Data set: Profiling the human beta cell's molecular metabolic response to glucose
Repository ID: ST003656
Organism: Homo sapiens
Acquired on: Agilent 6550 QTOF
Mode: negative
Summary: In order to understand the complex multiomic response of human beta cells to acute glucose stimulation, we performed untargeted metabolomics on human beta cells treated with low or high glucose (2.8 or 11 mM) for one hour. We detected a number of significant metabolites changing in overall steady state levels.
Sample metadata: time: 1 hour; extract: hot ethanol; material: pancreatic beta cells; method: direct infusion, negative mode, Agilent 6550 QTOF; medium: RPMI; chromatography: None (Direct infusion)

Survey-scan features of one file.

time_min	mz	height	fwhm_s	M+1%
0.68	325.081	1.2e4	6	-
0.68	305.076	1.2e4	6	-
0.70	398.102	7.7e4	7	17
0.70	367.104	6.6e4	4	17
0.70	366.108	1.7e4	4	-
0.70	101.933	1.3e4	10	-
0.70	97.931	1.2e4	9	-
0.70	667.453	9.6e3	6	-
0.70	344.091	8.9e3	6	-
0.70	662.100	7.6e3	5	-
0.70	302.533	6.0e3	4	-
0.71	115.920	2.3e5	12	-
0.71	100.933	1.0e5	12	-
0.71	132.923	5.3e4	11	-
0.71	112.985	2.5e4	16	-
0.71	376.120	1.9e4	8	-
0.71	488.236	1.8e4	8	-
0.71	653.438	1.0e4	6	-
0.71	681.469	7.2e3	5	-
0.71	101.924	6.6e3	6	-
0.71	694.482	6.4e3	5	-
0.72	99.925	2.2e5	17	-
0.72	116.928	1.8e5	17	-
0.72	158.975	9.5e4	10	14
0.72	534.226	2.2e4	9	40
0.72	117.928	2.0e4	12	-
0.72	515.265	5.5e3	4	-
0.73	513.274	2.3e4	7	-
0.73	113.926	1.1e4	9	-
0.73	238.948	1.1e4	10	-
0.73	144.991	7.5e3	10	-
0.73	309.040	5.2e3	5	-
0.73	102.931	3.7e3	6	-
0.74	226.013	1.0e4	11	-
0.74	98.939	6.1e3	6	-
0.76	246.019	6.0e3	7	-
0.77	146.969	5.7e3	6	-
0.79	161.045	2.1e3	7	-
0.82	166.976	4.8e3	7	-
0.83	181.051	2.0e3	5	-
0.85	303.920	8.2e3	7	-
0.85	149.979	5.4e3	12	-
0.85	225.021	2.8e3	7	-
